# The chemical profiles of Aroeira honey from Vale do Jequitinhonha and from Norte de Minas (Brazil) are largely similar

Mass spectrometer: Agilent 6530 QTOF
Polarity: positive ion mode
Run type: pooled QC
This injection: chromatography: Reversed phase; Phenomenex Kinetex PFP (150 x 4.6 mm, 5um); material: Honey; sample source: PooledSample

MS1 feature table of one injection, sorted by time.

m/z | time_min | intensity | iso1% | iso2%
505.207 | 11.58 | 1.6e3 | - | -
161.058 | 11.58 | 1.6e3 | - | -
195.117 | 11.58 | 1.3e3 | - | -
249.040 | 11.59 | 4.0e3 | - | -
395.202 | 11.59 | 3.2e3 | 25 | -
213.076 | 11.59 | 2.0e3 | - | -
198.126 | 11.59 | 1.7e3 | - | -
349.179 | 11.59 | 1.5e3 | - | -
234.147 | 11.59 | 1.4e3 | - | -
244.032 | 11.59 | 1.3e3 | - | -
287.141 | 11.59 | 1.2e3 | - | -
411.177 | 11.59 | 1.0e3 | - | -
150.123 | 11.60 | 1.8e3 | - | -
382.149 | 11.60 | 1.7e3 | - | -
252.106 | 11.60 | 1.6e3 | - | -
383.148 | 11.60 | 1.3e3 | - | -
381.183 | 11.60 | 1.3e3 | - | -
330.123 | 11.60 | 1.3e3 | - | -
460.161 | 11.60 | 1.3e3 | - | -
317.120 | 11.60 | 1.2e3 | - | -
257.132 | 11.61 | 3.1e3 | - | -
641.333 | 11.61 | 2.3e3 | - | -
241.121 | 11.61 | 2.2e3 | - | -
137.057 | 11.61 | 1.6e3 | - | -
251.124 | 11.61 | 1.5e3 | - | -
478.167 | 11.61 | 1.3e3 | - | -
229.141 | 11.62 | 2.7e3 | - | -
259.122 | 11.62 | 1.4e3 | - | -
281.098 | 11.62 | 1.4e3 | - | -
128.952 | 11.62 | 1.2e3 | - | -
237.103 | 11.62 | 1.2e3 | - | -
163.118 | 11.62 | 1.1e3 | - | -
349.094 | 11.62 | 2.5e3 | - | -
263.124 | 11.62 | 2.2e3 | - | -
369.062 | 11.62 | 1.5e3 | - | -
111.088 | 11.62 | 1.3e3 | - | -
239.087 | 11.62 | 1.2e3 | - | -
268.119 | 11.62 | 1.2e3 | - | -
108.079 | 11.63 | 4.8e3 | - | -
149.058 | 11.63 | 2.4e3 | - | -
135.115 | 11.63 | 1.7e3 | - | -
224.142 | 11.63 | 1.6e3 | - | -
167.103 | 11.63 | 1.2e3 | - | -
322.104 | 11.63 | 1.2e3 | - | -
163.074 | 11.63 | 1.1e3 | - | -
399.176 | 11.64 | 2.3e3 | - | -
269.099 | 11.64 | 1.7e3 | - | -
179.143 | 11.64 | 1.2e3 | - | -
281.040 | 11.64 | 1.1e3 | - | -
275.112 | 11.64 | 1.0e3 | - | -
267.114 | 11.65 | 3.6e3 | - | -
455.183 | 11.65 | 1.4e3 | - | -
198.125 | 11.65 | 1.4e3 | - | -
151.110 | 11.65 | 1.3e3 | - | -
446.796 | 11.65 | 1.3e3 | - | -
293.172 | 11.65 | 1.1e3 | - | -
261.101 | 11.66 | 3.5e3 | 31 | -
386.141 | 11.66 | 3.3e3 | 34 | -
408.122 | 11.66 | 2.6e3 | 36 | -
195.092 | 11.66 | 1.9e3 | - | -
315.110 | 11.66 | 1.5e3 | - | -
197.116 | 11.66 | 1.1e3 | - | -
330.169 | 11.66 | 1.1e3 | - | -
412.173 | 11.67 | 1.2e3 | - | -
477.819 | 11.67 | 1.1e3 | - | -
227.123 | 11.68 | 3.5e3 | - | -
223.128 | 11.68 | 2.8e3 | - | -
337.117 | 11.68 | 2.7e3 | 34 | -
309.118 | 11.68 | 1.5e3 | - | -
143.061 | 11.68 | 1.5e3 | - | -
191.102 | 11.68 | 1.5e3 | - | -
279.157 | 11.68 | 1.3e3 | - | -
255.118 | 11.68 | 1.1e3 | - | -
319.112 | 11.68 | 1.1e3 | - | -
277.131 | 11.68 | 4.7e3 | - | -
158.152 | 11.68 | 3.0e3 | - | -
532.292 | 11.68 | 1.8e3 | 30 | -
479.187 | 11.68 | 1.7e3 | - | -
280.151 | 11.68 | 1.5e3 | - | -
414.194 | 11.68 | 1.4e3 | - | -
217.080 | 11.68 | 1.4e3 | - | -
291.192 | 11.68 | 1.1e3 | - | -
432.190 | 11.68 | 1.1e3 | - | -
406.215 | 11.69 | 3.7e3 | 41 | -
261.126 | 11.69 | 1.9e3 | - | -
224.137 | 11.69 | 1.4e3 | - | -
114.090 | 11.69 | 1.3e3 | - | -
124.109 | 11.69 | 1.3e3 | - | -
450.208 | 11.69 | 1.3e3 | - | -
351.134 | 11.69 | 1.2e3 | - | -
410.149 | 11.70 | 2.6e3 | - | -
318.122 | 11.70 | 2.2e3 | - | -
305.154 | 11.70 | 1.4e3 | - | -
286.142 | 11.70 | 1.3e3 | - | -
411.152 | 11.70 | 1.3e3 | - | -
265.021 | 11.70 | 1.2e3 | - | -
446.166 | 11.70 | 1.1e3 | - | -
373.181 | 11.71 | 2.9e3 | 31 | -
348.084 | 11.71 | 2.4e3 | - | -
150.124 | 11.71 | 2.3e3 | - | -
136.075 | 11.71 | 1.6e3 | - | -
273.167 | 11.71 | 1.4e3 | - | -
198.127 | 11.71 | 1.3e3 | - | -
319.123 | 11.71 | 1.2e3 | - | -
323.085 | 11.71 | 1.2e3 | - | -
116.930 | 11.71 | 1.2e3 | - | -
268.064 | 11.72 | 2.3e3 | - | -
455.179 | 11.72 | 1.8e3 | 47 | -
395.205 | 11.72 | 1.7e3 | - | -
353.098 | 11.72 | 1.6e3 | - | -
153.136 | 11.72 | 1.1e3 | - | -
130.064 | 11.73 | 2.7e3 | - | -
109.074 | 11.73 | 2.1e3 | - | -
158.058 | 11.73 | 1.8e3 | - | -
297.238 | 11.73 | 2.0e3 | - | -
353.095 | 11.73 | 1.5e3 | - | -
308.088 | 11.73 | 1.5e3 | - | -
144.078 | 11.73 | 1.1e3 | - | -
279.114 | 11.73 | 1.1e3 | - | -
247.132 | 11.74 | 1.3e3 | - | -
632.258 | 11.74 | 1.1e3 | - | -
333.152 | 11.75 | 4.0e3 | - | -
217.100 | 11.75 | 1.6e3 | - | -
167.033 | 11.75 | 1.1e3 | - | -
369.060 | 11.76 | 2.1e3 | - | -
331.109 | 11.76 | 1.9e3 | - | -
307.113 | 11.76 | 1.5e3 | - | -
142.120 | 11.76 | 1.4e3 | - | -
344.148 | 11.77 | 2.0e3 | - | -
303.145 | 11.77 | 1.7e3 | - | -
245.076 | 11.77 | 1.5e3 | - | -
261.041 | 11.77 | 1.4e3 | - | -
128.141 | 11.77 | 1.1e3 | - | -
133.925 | 11.78 | 1.5e3 | - | -
152.901 | 11.78 | 1.4e3 | - | -
361.144 | 11.78 | 1.4e3 | - | -
234.060 | 11.79 | 4.0e3 | - | -
175.022 | 11.79 | 3.3e3 | - | -
379.106 | 11.79 | 2.7e3 | - | -
211.061 | 11.79 | 2.4e3 | - | -
232.027 | 11.79 | 2.3e3 | - | -
249.042 | 11.79 | 1.9e3 | - | -
233.071 | 11.79 | 1.7e3 | - | -
311.106 | 11.79 | 1.7e3 | - | -
307.108 | 11.79 | 1.6e3 | - | -
319.110 | 11.79 | 1.2e3 | - | -
249.106 | 11.79 | 1.2e3 | - | -
273.000 | 11.79 | 1.1e3 | - | -
204.011 | 11.79 | 1.1e3 | - | -
273.173 | 11.79 | 1.1e3 | - | -
495.094 | 11.79 | 4.0e3 | - | -
107.047 | 11.79 | 3.7e3 | - | -
262.236 | 11.79 | 3.3e3 | 30 | -
237.107 | 11.79 | 3.1e3 | - | -
249.039 | 11.79 | 3.0e3 | - | -
469.152 | 11.79 | 2.7e3 | - | -
217.050 | 11.79 | 2.6e3 | - | -
363.119 | 11.79 | 2.6e3 | - | -
368.094 | 11.79 | 2.1e3 | - | -
235.059 | 11.79 | 1.9e3 | - | -
365.029 | 11.79 | 1.9e3 | - | -
221.029 | 11.79 | 1.8e3 | - | -
123.115 | 11.79 | 1.5e3 | - | -
371.062 | 11.79 | 1.4e3 | - | -
685.361 | 11.79 | 1.4e3 | - | -
359.019 | 11.79 | 1.4e3 | - | -
123.042 | 11.79 | 1.4e3 | - | -
207.048 | 11.79 | 1.3e3 | - | -
441.295 | 11.79 | 1.2e3 | - | -
111.085 | 11.79 | 1.2e3 | - | -
306.102 | 11.79 | 1.2e3 | - | -
288.976 | 11.80 | 4.7e3 | - | -
194.973 | 11.80 | 1.9e3 | - | -
393.295 | 11.80 | 1.8e3 | - | -
281.043 | 11.80 | 1.6e3 | - | -
223.063 | 11.80 | 1.4e3 | - | -
271.113 | 11.80 | 1.4e3 | - | -
331.171 | 11.80 | 1.3e3 | - | -
299.159 | 11.80 | 1.3e3 | - | -
385.116 | 11.80 | 1.2e3 | - | -
194.993 | 11.80 | 1.2e3 | - | -
351.139 | 11.80 | 1.2e3 | - | -
291.194 | 11.81 | 4.0e3 | 24 | -
111.042 | 11.81 | 2.5e3 | - | -
348.088 | 11.81 | 2.2e3 | - | -
110.067 | 11.81 | 1.7e3 | - | -
210.146 | 11.81 | 1.6e3 | - | -
165.053 | 11.81 | 1.4e3 | - | -
353.120 | 11.81 | 1.3e3 | - | -
149.112 | 11.81 | 1.3e3 | - | -
425.172 | 11.81 | 1.3e3 | - | -
210.121 | 11.81 | 1.2e3 | - | -
281.171 | 11.81 | 1.1e3 | - | -
209.115 | 11.82 | 3.6e3 | - | -
191.104 | 11.82 | 3.2e3 | - | -
253.102 | 11.82 | 2.2e3 | - | -
299.053 | 11.82 | 1.6e3 | - | -
185.113 | 11.82 | 1.1e3 | - | -
181.120 | 11.83 | 3.4e3 | - | -
289.097 | 11.83 | 3.0e3 | - | -
246.204 | 11.83 | 2.3e3 | - | -
105.041 | 11.83 | 1.6e3 | - | -
186.146 | 11.83 | 1.5e3 | - | -
212.105 | 11.83 | 1.3e3 | - | -
396.189 | 11.83 | 1.2e3 | - | -
119.084 | 11.83 | 1.2e3 | - | -
361.210 | 11.83 | 1.1e3 | - | -
316.116 | 11.84 | 4.2e3 | - | -
315.104 | 11.84 | 3.0e3 | - | -
243.156 | 11.84 | 2.1e3 | - | -
121.096 | 11.84 | 2.0e3 | - | -
153.131 | 11.84 | 1.9e3 | - | -
110.973 | 11.84 | 1.9e3 | - | -
261.131 | 11.84 | 1.6e3 | - | -
251.124 | 11.84 | 1.4e3 | - | -
149.094 | 11.84 | 1.3e3 | - | -
264.101 | 11.84 | 3.9e3 | - | -
317.119 | 11.84 | 1.9e3 | - | -
397.139 | 11.84 | 1.6e3 | - | -
455.189 | 11.84 | 1.2e3 | - | -
428.229 | 11.85 | 3.0e3 | - | -
382.147 | 11.85 | 1.9e3 | - | -
257.104 | 11.85 | 1.5e3 | - | -
136.019 | 11.85 | 1.1e3 | - | -
412.174 | 11.86 | 2.7e3 | - | -
348.121 | 11.86 | 2.6e3 | - | -
352.097 | 11.86 | 1.8e3 | - | -
126.965 | 11.86 | 1.3e3 | - | -
163.115 | 11.86 | 1.3e3 | - | -
255.117 | 11.86 | 1.3e3 | - | -
279.158 | 11.86 | 1.2e3 | - | -
454.197 | 11.86 | 1.1e3 | - | -
223.130 | 11.86 | 1.1e3 | - | -
275.116 | 11.87 | 2.2e3 | - | -
213.147 | 11.87 | 2.1e3 | - | -
150.126 | 11.87 | 1.6e3 | - | -
137.962 | 11.87 | 1.3e3 | - | -
581.277 | 11.88 | 4.2e3 | 35 | -
304.132 | 11.88 | 3.5e3 | - | -
100.931 | 11.88 | 1.3e3 | - | -
235.089 | 11.88 | 1.2e3 | - | -
348.083 | 11.89 | 2.1e3 | - | -
421.074 | 11.89 | 1.5e3 | - | -
207.032 | 11.89 | 1.4e3 | - | -
383.158 | 11.89 | 1.1e3 | - | -
223.094 | 11.89 | 1.1e3 | - | -
253.138 | 11.89 | 3.0e3 | - | -
405.104 | 11.89 | 1.5e3 | - | -
576.318 | 11.89 | 1.4e3 | - | -
201.015 | 11.89 | 1.3e3 | - | -
233.134 | 11.89 | 1.2e3 | - | -
143.060 | 11.89 | 1.2e3 | - | -
133.063 | 11.89 | 1.1e3 | - | -
365.111 | 11.90 | 3.0e3 | - | -
136.111 | 11.90 | 2.2e3 | - | -
337.115 | 11.90 | 2.2e3 | - | -
228.100 | 11.90 | 1.8e3 | - | -
305.145 | 11.90 | 1.6e3 | - | -
311.138 | 11.90 | 1.4e3 | - | -
350.230 | 11.90 | 1.2e3 | - | -
441.798 | 11.90 | 1.2e3 | - | -
351.135 | 11.90 | 1.1e3 | - | -
368.067 | 11.90 | 1.1e3 | - | -
100.954 | 11.91 | 2.1e3 | - | -
211.088 | 11.91 | 1.4e3 | - | -
315.108 | 11.91 | 1.3e3 | - | -
363.170 | 11.91 | 1.1e3 | - | -
151.073 | 11.91 | 1.1e3 | - | -
293.126 | 11.92 | 4.1e3 | 24 | -
201.122 | 11.92 | 1.8e3 | - | -
273.166 | 11.92 | 1.5e3 | - | -
158.058 | 11.92 | 1.2e3 | - | -
441.172 | 11.93 | 2.4e3 | - | -
279.060 | 11.93 | 2.1e3 | - | -
150.111 | 11.93 | 1.9e3 | - | -
396.178 | 11.93 | 1.6e3 | - | -
217.104 | 11.93 | 1.5e3 | - | -
312.156 | 11.93 | 1.4e3 | - | -
361.149 | 11.93 | 1.1e3 | - | -
455.180 | 11.94 | 2.4e3 | - | -
405.244 | 11.94 | 2.3e3 | - | -
421.206 | 11.94 | 1.3e3 | - | -
151.109 | 11.94 | 1.3e3 | - | -
207.100 | 11.94 | 1.3e3 | - | -
525.260 | 11.94 | 1.1e3 | - | -
315.180 | 11.94 | 1.1e3 | - | -
170.994 | 11.94 | 1.1e3 | - | -
181.083 | 11.95 | 1.9e3 | - | -
331.105 | 11.95 | 1.9e3 | - | -
265.024 | 11.95 | 1.1e3 | - | -
207.029 | 11.95 | 1.1e3 | - | -
264.170 | 11.95 | 1.1e3 | - | -
249.107 | 11.95 | 2.8e3 | - | -
348.086 | 11.95 | 2.2e3 | - | -
209.078 | 11.95 | 2.1e3 | - | -
244.939 | 11.95 | 1.9e3 | - | -
303.146 | 11.95 | 1.5e3 | - | -
220.110 | 11.96 | 3.2e3 | - | -
278.133 | 11.96 | 2.0e3 | - | -
369.153 | 11.96 | 1.9e3 | - | -
349.095 | 11.96 | 1.9e3 | - | -
163.073 | 11.96 | 1.9e3 | - | -
365.106 | 11.96 | 1.9e3 | - | -
159.081 | 11.96 | 1.8e3 | - | -
130.063 | 11.96 | 1.6e3 | - | -
281.173 | 11.96 | 1.4e3 | - | -
336.103 | 11.96 | 1.2e3 | - | -
346.155 | 11.97 | 1.8e3 | - | -
449.788 | 11.97 | 1.4e3 | - | -
339.132 | 11.97 | 1.3e3 | - | -
221.115 | 11.97 | 1.2e3 | - | -
398.141 | 11.97 | 1.1e3 | - | -
337.156 | 11.97 | 1.1e3 | - | -
297.109 | 11.98 | 3.2e3 | - | -
176.983 | 11.98 | 2.0e3 | - | -
161.058 | 11.98 | 1.6e3 | - | -
241.085 | 11.98 | 1.5e3 | - | -
119.083 | 11.98 | 1.1e3 | - | -
397.139 | 11.99 | 2.0e3 | - | -
211.090 | 11.99 | 1.4e3 | - | -
273.132 | 11.99 | 1.4e3 | - | -
279.154 | 11.99 | 1.3e3 | - | -
313.125 | 12.00 | 3.0e3 | 32 | -
132.100 | 12.00 | 1.6e3 | - | -
245.074 | 12.00 | 1.4e3 | - | -
234.146 | 12.00 | 1.3e3 | - | -
120.952 | 12.00 | 1.3e3 | - | -
237.108 | 12.00 | 1.1e3 | - | -
312.229 | 12.00 | 1.1e3 | - | -
121.027 | 12.00 | 3.3e3 | - | -
158.152 | 12.00 | 3.1e3 | - | -
450.242 | 12.00 | 2.5e3 | - | -
247.129 | 12.00 | 1.7e3 | - | -
428.161 | 12.00 | 1.6e3 | - | -
417.202 | 12.00 | 1.4e3 | - | -
341.146 | 12.00 | 1.2e3 | - | -
249.110 | 12.00 | 1.2e3 | - | -
150.124 | 12.01 | 2.1e3 | - | -
200.104 | 12.01 | 1.7e3 | - | -
337.120 | 12.01 | 1.4e3 | - | -
126.966 | 12.01 | 1.4e3 | - | -
317.117 | 12.01 | 1.3e3 | - | -
100.930 | 12.01 | 1.2e3 | - | -
281.041 | 12.01 | 1.2e3 | - | -
243.116 | 12.01 | 1.1e3 | - | -
367.064 | 12.02 | 4.4e3 | - | -
353.242 | 12.02 | 2.8e3 | 31 | -
121.098 | 12.02 | 1.8e3 | - | -
170.152 | 12.02 | 1.8e3 | - | -
129.100 | 12.02 | 1.7e3 | - | -
273.168 | 12.02 | 1.4e3 | - | -
118.065 | 12.02 | 1.1e3 | - | -
149.093 | 12.02 | 1.1e3 | - | -
223.131 | 12.03 | 2.2e3 | - | -
198.148 | 12.03 | 1.6e3 | - | -
299.115 | 12.03 | 1.5e3 | - | -
625.307 | 12.03 | 1.3e3 | - | -
379.199 | 12.03 | 1.1e3 | - | -
371.164 | 12.05 | 1.2e3 | - | -
239.091 | 12.05 | 1.1e3 | - | -
185.116 | 12.06 | 4.6e3 | - | -
280.163 | 12.06 | 1.9e3 | - | -
108.082 | 12.06 | 1.7e3 | - | -
112.007 | 12.06 | 1.7e3 | - | -
182.961 | 12.06 | 1.6e3 | - | -
139.963 | 12.06 | 1.5e3 | - | -
184.985 | 12.06 | 1.5e3 | - | -
138.089 | 12.06 | 1.4e3 | - | -
205.086 | 12.08 | 2.6e3 | - | -
299.090 | 12.08 | 2.4e3 | - | -
151.035 | 12.08 | 2.3e3 | - | -
227.125 | 12.08 | 1.6e3 | - | -
325.105 | 12.08 | 1.4e3 | - | -
129.103 | 12.08 | 1.1e3 | - | -
135.045 | 12.09 | 2.9e3 | - | -
121.030 | 12.09 | 1.7e3 | - | -
161.534 | 12.10 | 2.8e3 | - | -
160.076 | 12.10 | 2.2e3 | - | -
158.155 | 12.10 | 2.2e3 | - | -
285.114 | 12.10 | 1.7e3 | - | -
137.132 | 12.10 | 1.5e3 | - | -
177.958 | 12.10 | 1.4e3 | - | -
223.095 | 12.10 | 1.3e3 | - | -
391.282 | 12.10 | 1.2e3 | - | -
221.080 | 12.10 | 1.2e3 | - | -
103.076 | 12.10 | 1.1e3 | - | -
141.020 | 12.11 | 1.5e3 | - | -
244.942 | 12.11 | 1.4e3 | - | -
330.126 | 12.11 | 1.3e3 | - | -
371.169 | 12.11 | 1.3e3 | - | -
171.101 | 12.11 | 2.6e3 | - | -
335.105 | 12.11 | 2.2e3 | - | -
111.010 | 12.11 | 1.9e3 | - | -
305.130 | 12.11 | 1.8e3 | - | -
267.120 | 12.11 | 1.7e3 | - | -
114.068 | 12.11 | 1.5e3 | - | -
330.123 | 12.12 | 2.3e3 | - | -
348.085 | 12.12 | 1.1e3 | - | -
128.987 | 12.13 | 2.0e3 | - | -
113.963 | 12.14 | 2.0e3 | - | -
